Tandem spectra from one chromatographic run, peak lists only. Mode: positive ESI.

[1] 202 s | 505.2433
95.0498 : 21
145.0641 : 24
161.0604 : 42
161.1340 : 24
203.1787 : 26
213.0920 : 20
243.1021 : 22
245.1208 : 19
259.0992 : 23
323.1989 : 21
341.2103 : 36
367.1920 : 20
369.2089 : 31
385.2030 : 72
386.2072 : 22
395.1914 : 19
425.2353 : 22
443.2450 : 23
455.1975 : 22
459.2424 : 20
487.2294 : 49
505.2470 : 100

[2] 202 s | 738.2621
105.0331 : 14
127.0412 : 5
224.1074 : 100
225.1091 : 20
242.1183 : 48
243.1182 : 10
634.2127 : 7
738.2603 : 5

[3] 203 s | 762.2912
85.0300 : 16
131.0522 : 11
145.0602 : 50
161.0551 : 10
165.0736 : 15
167.0766 : 11
189.0278 : 12
193.1215 : 12
207.0645 : 11
213.0883 : 21
251.0626 : 13
259.0956 : 12
261.0736 : 18
266.1128 : 11
291.1694 : 10
497.2879 : 12
615.1904 : 11
674.2062 : 35
675.2018 : 21
759.2773 : 21
760.2447 : 53
762.2881 : 100

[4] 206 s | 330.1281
90.9720 : 10
95.0482 : 12
133.0670 : 9
147.0774 : 9
149.0591 : 100
150.0644 : 7
179.0703 : 7
218.0517 : 8
229.0920 : 8
235.1113 : 9
245.0682 : 7
249.1149 : 7
251.0683 : 10
265.1962 : 9
272.0513 : 7
279.0401 : 8
279.8731 : 8
287.0782 : 8
298.1140 : 8
303.1143 : 8
315.0688 : 9
328.1570 : 20

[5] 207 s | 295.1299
109.0661 : 10
121.0466 : 6
123.0511 : 6
134.0589 : 100
146.0680 : 6
148.0510 : 7
152.0680 : 13
162.0354 : 6
181.0819 : 8
184.0866 : 8
195.0190 : 6
203.0992 : 6
203.1317 : 7
213.0556 : 6
219.1026 : 8
220.1067 : 10
242.1214 : 12
265.2015 : 7
268.1310 : 7
293.0962 : 8
293.1227 : 7
295.1295 : 20

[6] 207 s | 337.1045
86.9891 : 9
131.0935 : 13
150.0991 : 10
161.0562 : 9
164.0588 : 10
179.0321 : 12
187.0206 : 9
197.0560 : 11
216.0871 : 12
217.2697 : 9
227.0804 : 11
243.1717 : 10
244.0528 : 9
255.0683 : 11
262.0551 : 9
282.1199 : 9
285.1022 : 10
307.0778 : 17
308.0647 : 12
322.1088 : 19
323.0475 : 13
337.1024 : 100

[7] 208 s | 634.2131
97.0290 : 4
105.0333 : 14
127.0385 : 9
145.0480 : 7
224.1076 : 100
225.1111 : 14
242.1185 : 40
243.1220 : 7
249.0620 : 4
357.0804 : 5
375.0912 : 5
393.1069 : 7
614.2744 : 5
631.2709 : 10
634.2148 : 8

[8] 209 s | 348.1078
112.9859 : 3
126.0817 : 2
182.0168 : 2
183.1089 : 2
204.0611 : 2
215.0588 : 2
219.0737 : 2
228.0724 : 2
234.0709 : 3
246.0785 : 6
247.0848 : 3
258.0774 : 7
259.0466 : 3
260.0557 : 4
261.0594 : 3
274.0697 : 22
275.0802 : 4
320.0761 : 31
321.0868 : 3
322.0828 : 2
346.1100 : 2
348.1070 : 100

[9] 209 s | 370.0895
119.0500 : 5
147.0438 : 4
175.0377 : 11
203.0702 : 4
205.0653 : 5
207.0750 : 4
219.0206 : 4
228.0855 : 6
235.0700 : 5
243.0629 : 4
278.1321 : 6
280.0453 : 4
284.0992 : 5
296.0502 : 8
297.0662 : 5
300.0832 : 4
342.0613 : 23
343.1183 : 5
350.1595 : 5
360.6728 : 6
368.1683 : 56
370.0904 : 100

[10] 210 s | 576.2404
88.0383 : 8
127.0360 : 6
131.0499 : 69
132.0513 : 10
133.0936 : 6
134.0949 : 11
135.1004 : 5
205.0409 : 4
264.1383 : 96
265.1470 : 6
273.1500 : 5
282.1070 : 4
282.1472 : 100
283.1523 : 12
339.1974 : 4
444.2015 : 51
445.2014 : 9
446.2119 : 5
493.2075 : 10
573.2073 : 11
573.2589 : 4
574.2134 : 7

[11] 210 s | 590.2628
131.0497 : 70
132.0359 : 8
132.0562 : 11
134.0956 : 7
175.0387 : 10
183.1113 : 7
203.0718 : 29
210.0559 : 7
213.0935 : 9
227.0697 : 9
245.0769 : 11
264.1386 : 97
265.1401 : 19
282.1117 : 8
282.1488 : 100
283.1523 : 27
311.1073 : 7
387.1317 : 7
444.2011 : 71
445.2103 : 31
464.1603 : 7
587.2719 : 16

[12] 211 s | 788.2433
105.0333 : 6
224.1069 : 100
225.1112 : 14
242.1171 : 44
243.1221 : 5

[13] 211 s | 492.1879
188.0704 : 62
189.0747 : 7
242.0822 : 6
244.0849 : 4
244.1340 : 100
245.1355 : 18
489.2284 : 5
490.1333 : 5
492.1920 : 5

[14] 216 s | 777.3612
105.0340 : 6
136.0764 : 7
183.1481 : 8
207.0633 : 5
208.0737 : 8
211.1435 : 8
224.1070 : 15
225.1120 : 19
233.0960 : 5
242.1173 : 11
243.1202 : 9
267.1137 : 6
269.1258 : 5
294.1817 : 9
295.1875 : 4
312.1943 : 13
335.1355 : 6
443.2305 : 6
759.3531 : 13
760.3381 : 10
761.3466 : 5
777.3619 : 100

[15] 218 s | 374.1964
160.0772 : 3
172.0759 : 11
190.0895 : 7
200.0695 : 7
202.0887 : 22
203.0960 : 3
212.1020 : 2
223.0977 : 2
230.1169 : 27
231.1205 : 9
244.1295 : 7
272.0603 : 2
272.1278 : 34
273.1293 : 9
290.1556 : 2
292.1277 : 2
312.1481 : 2
340.6577 : 5
354.6555 : 12
355.1576 : 5
362.6736 : 3
374.1966 : 100

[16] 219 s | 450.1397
203.0718 : 6
273.0615 : 13
288.0873 : 100
289.0891 : 10
450.1413 : 60

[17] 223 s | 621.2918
93.0684 : 24
105.0198 : 21
137.0937 : 31
157.0671 : 21
159.0820 : 29
171.1136 : 27
177.1399 : 26
201.0592 : 25
207.0607 : 36
215.0627 : 21
245.0837 : 21
263.1724 : 22
318.1004 : 20
373.9679 : 21
425.2389 : 21
439.2491 : 100
445.2194 : 54
457.2574 : 41
458.2609 : 32
543.2595 : 34
561.2919 : 22
618.2661 : 23

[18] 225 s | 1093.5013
189.0894 : 6
225.1241 : 5
245.0826 : 9
337.1772 : 7
339.1895 : 6
355.1911 : 8
356.1951 : 6
371.1795 : 5
379.2269 : 7
423.2242 : 13
424.2251 : 6
425.2285 : 8
433.2068 : 14
441.2289 : 6
451.2090 : 19
452.2130 : 5
469.2247 : 30
470.2263 : 10
487.2333 : 21
529.2411 : 11
547.2508 : 100
548.2593 : 30

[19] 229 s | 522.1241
231.0513 : 4
274.0721 : 100
275.0745 : 9
522.1240 : 60

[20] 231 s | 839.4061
131.0520 : 10
135.0823 : 7
149.0980 : 21
161.1323 : 8
165.0934 : 6
207.1314 : 7
209.1320 : 7
212.1101 : 7
213.0903 : 7
224.1069 : 6
229.0842 : 9
229.1635 : 8
233.1126 : 8
233.1525 : 6
246.1592 : 8
479.2786 : 6
497.2892 : 100
498.2916 : 26
515.3057 : 9
517.3179 : 23
659.3564 : 10
836.2798 : 9

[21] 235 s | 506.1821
147.1170 : 5
203.0706 : 20
203.1810 : 33
212.0452 : 5
219.1741 : 4
245.0800 : 100
246.0838 : 6
263.0999 : 5
267.0605 : 6
289.0561 : 7
465.2506 : 5

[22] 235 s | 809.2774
176.0710 : 100
177.0745 : 10
224.1086 : 23
242.1171 : 6
568.1664 : 14
569.1749 : 4
586.1756 : 5
809.2788 : 31

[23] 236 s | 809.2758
127.0386 : 9
176.0710 : 100
177.0745 : 10
224.1059 : 22
225.1089 : 7
242.1131 : 9
266.0829 : 5
283.0997 : 4
337.1108 : 5
550.1566 : 5
552.1805 : 7
568.1749 : 12
569.1810 : 5
806.2752 : 6
807.3467 : 4
809.2765 : 45

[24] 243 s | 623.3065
119.0871 : 14
145.1008 : 17
169.0480 : 18
195.1150 : 14
203.0753 : 16
209.0793 : 19
219.1391 : 17
275.1688 : 14
327.2256 : 15
339.1976 : 31
349.2158 : 15
379.1996 : 16
395.2619 : 14
399.2557 : 14
423.2504 : 22
441.2584 : 71
442.2723 : 15
453.2292 : 23
459.2747 : 82
460.2807 : 45
471.2355 : 100
540.0152 : 19

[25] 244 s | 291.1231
120.0907 : 8
147.0391 : 9
175.0330 : 7
191.0356 : 31
201.0583 : 9
203.0668 : 18
215.1058 : 6
217.0514 : 32
217.0902 : 18
218.0597 : 7
229.0834 : 7
243.0664 : 6
245.0923 : 23
248.1214 : 10
257.0608 : 6
258.1198 : 12
259.1029 : 7
269.0880 : 9
275.0953 : 8
282.0952 : 9
284.0862 : 7
291.1260 : 100

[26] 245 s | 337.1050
121.0411 : 66
133.0997 : 55
143.0852 : 57
177.0959 : 64
182.0956 : 55
184.1107 : 98
207.0940 : 93
211.1966 : 64
215.0141 : 64
217.0904 : 55
219.1719 : 57
243.1395 : 61
256.0915 : 57
291.1272 : 52
293.6987 : 66
296.1213 : 100
311.1035 : 93
313.0367 : 61
315.0604 : 68
317.1666 : 52
318.0779 : 66
319.1136 : 50

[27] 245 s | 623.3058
157.1004 : 21
159.1180 : 39
163.0773 : 20
196.1081 : 27
211.1491 : 22
213.0987 : 26
284.1648 : 59
324.1659 : 22
327.2354 : 30
354.0941 : 33
395.2532 : 26
417.2791 : 27
423.2330 : 20
441.2697 : 21
443.2424 : 35
453.2207 : 32
459.2697 : 86
460.2698 : 32
471.2324 : 100
539.9950 : 20
558.0140 : 32
620.2576 : 40

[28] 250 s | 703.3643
121.0999 : 4
176.0746 : 4
197.1296 : 2
207.0665 : 3
213.1022 : 5
224.1076 : 3
369.1155 : 3
381.1072 : 3
381.2400 : 3
405.1849 : 3
485.3268 : 3
523.3017 : 3
610.3477 : 3
667.3419 : 5
668.3503 : 3
685.3581 : 25
686.3428 : 3
686.3688 : 4
686.4099 : 4
699.7695 : 4
701.3547 : 7
703.3670 : 100

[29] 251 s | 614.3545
131.0498 : 23
147.1176 : 16
165.0912 : 15
183.1179 : 15
185.1325 : 14
227.1791 : 20
264.1366 : 36
282.1481 : 17
283.1656 : 15
399.2516 : 22
417.2667 : 13
441.2697 : 37
442.2610 : 22
459.2774 : 100
460.2743 : 23
477.2803 : 49
478.2909 : 31
519.2955 : 35
537.3091 : 59
538.3215 : 18
552.2362 : 17
579.3287 : 14

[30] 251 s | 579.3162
157.0999 : 22
159.1184 : 25
171.1199 : 27
173.1325 : 25
189.1292 : 32
213.1221 : 24
225.1639 : 21
231.1438 : 21
247.1434 : 27
257.1576 : 21
287.2017 : 40
309.2235 : 25
395.2598 : 53
413.2747 : 32
423.2529 : 59
429.2621 : 21
441.2631 : 100
442.2652 : 35
459.2756 : 96
460.2748 : 24
577.1966 : 22
577.2368 : 27

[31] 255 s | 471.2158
105.0716 : 4
129.0610 : 4
135.1153 : 4
161.0609 : 16
177.0942 : 4
217.0878 : 4
227.0976 : 4
244.0549 : 4
245.1373 : 4
267.1176 : 7
276.1883 : 4
331.1667 : 7
347.1494 : 5
351.2054 : 6
365.1722 : 5
367.1788 : 4
413.1729 : 5
425.1947 : 12
427.2077 : 6
453.2038 : 4
455.2035 : 4
471.2172 : 100

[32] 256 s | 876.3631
105.0329 : 8
224.1067 : 100
225.1097 : 18
242.0848 : 8
242.1168 : 45
243.1217 : 9
634.2116 : 10
635.2146 : 6
876.3615 : 11

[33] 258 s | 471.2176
111.0430 : 1
133.0640 : 1
147.1178 : 2
161.0623 : 5
176.0509 : 1
187.1062 : 1
205.0472 : 1
213.0885 : 3
227.0912 : 12
242.0796 : 2
245.1369 : 3
246.1432 : 2
267.1242 : 9
269.1352 : 1
283.1131 : 1
351.2042 : 2
413.1742 : 3
415.2075 : 1
425.2013 : 5
426.1968 : 2
427.2066 : 2
471.2204 : 100

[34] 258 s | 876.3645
105.0341 : 10
213.0926 : 7
224.1079 : 100
225.1118 : 17
242.0822 : 32
242.1192 : 48
243.0867 : 7
243.1218 : 10
288.0903 : 4
375.1009 : 5
616.2050 : 7
634.2071 : 13
876.3686 : 9

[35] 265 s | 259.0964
117.0631 : 6
153.0697 : 5
173.0589 : 7
175.0694 : 4
182.0885 : 6
184.0532 : 5
188.0698 : 4
189.0478 : 7
201.0551 : 13
202.0930 : 9
203.0380 : 20
214.0489 : 7
215.0635 : 6
217.0598 : 8
226.0662 : 6
227.0799 : 7
228.0778 : 4
229.0499 : 19
243.0571 : 9
244.0715 : 13
257.2762 : 5
259.0992 : 100

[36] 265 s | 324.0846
106.9622 : 10
130.0634 : 9
151.9897 : 9
163.0490 : 10
170.0627 : 8
171.9987 : 11
205.0949 : 15
206.0838 : 10
227.0722 : 9
233.0533 : 12
233.1242 : 26
234.0939 : 16
240.1382 : 10
260.0721 : 9
282.0975 : 16
285.1089 : 22
309.0639 : 34
309.0969 : 10
314.0317 : 10
322.1148 : 15
322.1574 : 30
324.0872 : 100

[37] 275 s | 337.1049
135.0754 : 4
156.0920 : 4
165.0701 : 5
173.0043 : 5
177.0764 : 5
187.0683 : 4
197.0969 : 5
207.8733 : 7
222.0849 : 10
229.0787 : 5
235.1490 : 4
239.0840 : 4
243.1034 : 4
278.0724 : 4
279.1811 : 4
282.0966 : 21
294.1079 : 5
311.1059 : 8
311.2786 : 5
317.1374 : 5
335.2180 : 6
337.1084 : 100

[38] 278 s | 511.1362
267.0633 : 100
268.0667 : 15
285.0749 : 23
286.0789 : 4
497.2545 : 5

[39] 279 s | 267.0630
120.8754 : 10
136.0354 : 5
151.0425 : 5
168.0786 : 6
178.0620 : 5
180.0784 : 7
192.0815 : 7
193.1025 : 7
208.0931 : 8
209.1213 : 5
210.0898 : 6
211.1249 : 10
216.0646 : 6
219.0960 : 5
220.0473 : 7
224.1073 : 5
233.0898 : 7
237.1066 : 7
245.0806 : 7
252.1358 : 9
265.1545 : 9
267.0650 : 100

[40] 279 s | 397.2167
155.0847 : 10
157.0667 : 5
158.0724 : 6
171.0831 : 6
173.0954 : 28
174.0991 : 5
185.0969 : 5
197.0973 : 12
199.1106 : 8
203.0854 : 5
209.0931 : 9
219.0818 : 8
223.1169 : 5
233.0938 : 6
237.1278 : 8
265.1593 : 15
266.1628 : 5
275.1465 : 6
289.1601 : 6
303.1389 : 100
304.1428 : 17
397.2190 : 25

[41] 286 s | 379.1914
95.0108 : 11
159.0087 : 100
379.1901 : 20

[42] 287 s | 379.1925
80.9651 : 11
95.0110 : 5
104.0471 : 8
111.0450 : 5
147.0463 : 4
158.9770 : 5
159.0100 : 100
161.0041 : 5
193.0526 : 5
195.0644 : 8
239.2707 : 4
243.1290 : 4
277.1877 : 9
290.1851 : 4
336.1653 : 5
337.1014 : 4
346.1358 : 5
366.1383 : 4
373.1404 : 5
379.1956 : 30

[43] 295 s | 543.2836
168.0773 : 4
180.0835 : 16
181.0889 : 47
182.0943 : 7
188.0698 : 32
189.0756 : 11
196.1123 : 71
197.1151 : 16
224.1040 : 6
238.1566 : 14
242.1189 : 18
244.1353 : 11
260.0942 : 8
260.1298 : 59
261.1311 : 6
266.1534 : 20
287.0757 : 6
302.1021 : 16
356.1396 : 6
507.5092 : 4
541.2318 : 31
543.2886 : 100

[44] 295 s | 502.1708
121.0645 : 10
143.0321 : 7
159.1184 : 8
188.0721 : 15
189.0538 : 7
203.0704 : 13
207.1413 : 8
244.0587 : 17
244.1377 : 11
245.0710 : 9
273.0612 : 8
302.0955 : 8
310.0704 : 18
325.0949 : 8
338.1452 : 7
340.1165 : 100
341.1208 : 19
441.2584 : 8
472.1461 : 7
489.2022 : 7
500.1323 : 8
502.1701 : 99

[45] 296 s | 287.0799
81.0682 : 11
168.0781 : 28
182.0397 : 13
182.0558 : 18
197.0818 : 15
225.0779 : 93
226.0799 : 18
230.0406 : 12
239.0587 : 9
244.0615 : 27
251.1379 : 9
253.0758 : 60
254.0747 : 18
257.0680 : 16
268.0805 : 10
270.0772 : 16
271.0569 : 20
271.0851 : 89
272.0537 : 27
272.0857 : 20
273.0638 : 36
287.0816 : 100

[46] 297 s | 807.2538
145.0608 : 8
155.0822 : 8
199.0704 : 10
200.0357 : 9
245.0814 : 9
287.9422 : 8
302.1114 : 9
316.0292 : 37
318.0461 : 51
325.1837 : 8
337.1062 : 25
338.1074 : 8
354.1280 : 9
517.1716 : 10
532.1448 : 55
533.1451 : 28
534.1497 : 43
535.1628 : 27
538.1673 : 8
678.2073 : 32
679.2282 : 27
807.2535 : 100

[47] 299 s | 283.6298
116.0536 : 5
121.0630 : 27
134.0600 : 100
162.0921 : 14
163.1440 : 6
178.0646 : 4
180.0848 : 4
196.1097 : 8
247.2567 : 5
282.0758 : 4

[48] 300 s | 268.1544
115.9305 : 5
131.0460 : 6
168.0445 : 6
170.0592 : 8
173.0972 : 26
185.0524 : 6
186.0569 : 22
191.1133 : 5
199.0672 : 11
200.0718 : 19
201.0785 : 8
211.0616 : 6
214.0487 : 53
215.0598 : 5
228.0645 : 19
229.0187 : 4
229.0755 : 41
233.1236 : 7
244.0964 : 7
252.8462 : 4
256.0465 : 8
257.0673 : 100

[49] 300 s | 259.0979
93.0693 : 6
103.0401 : 5
133.0654 : 5
149.0622 : 6
177.0573 : 11
181.0907 : 9
185.0624 : 6
186.0563 : 6
187.1027 : 5
188.0405 : 7
193.0475 : 6
204.0650 : 6
205.0480 : 34
206.0598 : 10
217.0419 : 8
226.0628 : 7
227.0658 : 12
229.0479 : 29
243.0531 : 5
252.9525 : 6
257.2729 : 6
259.0974 : 100

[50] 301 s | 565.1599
134.0600 : 4
257.0721 : 6
272.0924 : 19
273.0970 : 9
294.0731 : 100
295.0830 : 14
346.0622 : 6
552.1266 : 4

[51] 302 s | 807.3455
116.0744 : 5
159.0924 : 8
170.0663 : 6
176.0705 : 33
233.0679 : 5
241.1660 : 5
258.0656 : 5
272.0927 : 100
273.0989 : 24
274.0998 : 6
274.1208 : 12
275.1370 : 5
285.0690 : 5
300.1332 : 6
401.1720 : 5
403.1564 : 6
456.1928 : 8
457.1839 : 6
475.2104 : 10
538.2098 : 5
552.1129 : 5
807.3481 : 26

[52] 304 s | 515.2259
173.0913 : 11
189.0891 : 13
197.1007 : 10
215.1074 : 10
225.1323 : 13
239.1242 : 11
245.0822 : 10
253.1650 : 12
272.1005 : 16
325.1418 : 16
359.1372 : 11
363.1915 : 12
391.1846 : 11
393.2111 : 31
411.2245 : 11
419.1776 : 11
437.2006 : 36
438.1905 : 14
455.2014 : 15
497.2829 : 18
498.2888 : 17
515.2294 : 100

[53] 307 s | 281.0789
103.0555 : 14
109.0635 : 11
120.0572 : 16
133.0230 : 18
135.0697 : 9
150.0503 : 9
160.1149 : 16
171.0752 : 10
177.0572 : 12
190.0301 : 13
203.0715 : 12
205.0511 : 10
209.0728 : 15
220.1738 : 11
228.0475 : 13
248.1625 : 9
261.0201 : 11
262.1282 : 14
263.1300 : 24
278.0803 : 14
279.2144 : 16
281.0815 : 100

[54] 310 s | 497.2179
95.0446 : 13
157.1086 : 15
161.0655 : 13
163.0718 : 11
169.0975 : 11
182.0985 : 15
184.1244 : 11
195.1115 : 18
205.0550 : 18
231.1354 : 13
245.1262 : 12
251.1460 : 18
374.1759 : 14
401.1740 : 18
415.2246 : 12
433.2376 : 15
437.1527 : 23
437.1929 : 26
438.2012 : 13
494.5626 : 11
495.1424 : 17
497.2189 : 100

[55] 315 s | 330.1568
136.0406 : 10
149.0550 : 25
150.0630 : 5
161.0935 : 4
162.8309 : 6
163.0387 : 7
175.0375 : 19
183.1254 : 6
196.0606 : 6
206.0835 : 6
211.0624 : 6
215.0799 : 6
255.1023 : 6
279.1128 : 5
292.1075 : 4
295.1421 : 5
313.1490 : 6
316.0808 : 7
317.0903 : 7
328.1156 : 5
328.1647 : 5
330.1552 : 100

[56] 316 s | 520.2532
95.0498 : 32
147.0780 : 18
161.0610 : 43
199.1138 : 18
209.0735 : 29
209.1003 : 29
243.1050 : 26
261.1295 : 20
274.0707 : 31
275.0956 : 21
321.1489 : 25
325.1433 : 24
343.2224 : 53
344.2335 : 21
383.1825 : 49
391.1916 : 19
409.1987 : 27
423.2149 : 19
441.2286 : 45
457.2247 : 29
459.2429 : 66
503.2289 : 100

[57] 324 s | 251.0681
134.0595 : 1
251.0680 : 100

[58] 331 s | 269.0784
120.0803 : 13
134.0517 : 9
135.0654 : 10
142.0675 : 10
173.0951 : 7
175.0400 : 45
176.0491 : 9
186.0862 : 7
187.0385 : 7
193.0822 : 7
196.1144 : 7
198.1275 : 16
201.0605 : 10
201.0836 : 7
214.0514 : 7
217.1780 : 10
229.0836 : 100
230.0859 : 14
251.0658 : 19
252.0710 : 8
257.0678 : 52
267.1624 : 12

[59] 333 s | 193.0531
81.0719 : 5
110.0077 : 4
123.0404 : 3
132.0225 : 3
139.0513 : 3
147.0446 : 3
150.0325 : 12
152.0321 : 9
155.0616 : 3
161.0375 : 18
162.1398 : 4
170.0417 : 38
175.0465 : 4
178.0261 : 45
179.0506 : 6
182.0441 : 4
183.0782 : 4
184.0518 : 4
193.0507 : 100

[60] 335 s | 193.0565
128.0612 : 8
129.0696 : 5
131.9762 : 7
133.0414 : 8
150.0254 : 7
154.9910 : 7
155.0834 : 9
160.0147 : 7
161.0043 : 8
161.0359 : 100
167.0133 : 8
168.0601 : 9
170.0402 : 42
171.0040 : 8
171.0438 : 9
179.0493 : 32
180.0809 : 8
182.0480 : 10
183.0297 : 14
193.0558 : 30

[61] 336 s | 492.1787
229.0875 : 7
251.0696 : 13
256.0980 : 5
261.1130 : 11
264.1003 : 100
265.1039 : 13
269.0809 : 5
282.1119 : 22
283.1155 : 4

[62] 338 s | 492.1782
251.0687 : 17
252.0711 : 4
256.0987 : 4
264.1006 : 100
265.1033 : 13
269.0775 : 4
282.1106 : 17
401.2433 : 6
445.2328 : 7
489.2267 : 35
490.2269 : 19

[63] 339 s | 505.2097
189.0534 : 21
193.1013 : 20
218.1160 : 22
221.1192 : 13
229.0882 : 40
229.1599 : 21
233.1526 : 14
240.1044 : 15
258.0759 : 13
264.1004 : 100
265.1092 : 23
282.1087 : 26
289.1983 : 24
303.0539 : 22
323.6535 : 20
324.1483 : 15
354.6570 : 17
359.2418 : 14
411.2200 : 18
435.2241 : 27
467.3125 : 20
485.3338 : 22

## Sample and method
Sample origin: Citrus sinensis
Instrument: maXis 4G
Preparation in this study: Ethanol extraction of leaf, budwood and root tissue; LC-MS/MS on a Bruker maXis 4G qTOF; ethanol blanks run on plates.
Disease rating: 4
Health: Sick
Material: Roots
Extract: ethanol
Strain: Valencia scion
Setting: orchard grove
Genotype: rootstock Swingle
Study: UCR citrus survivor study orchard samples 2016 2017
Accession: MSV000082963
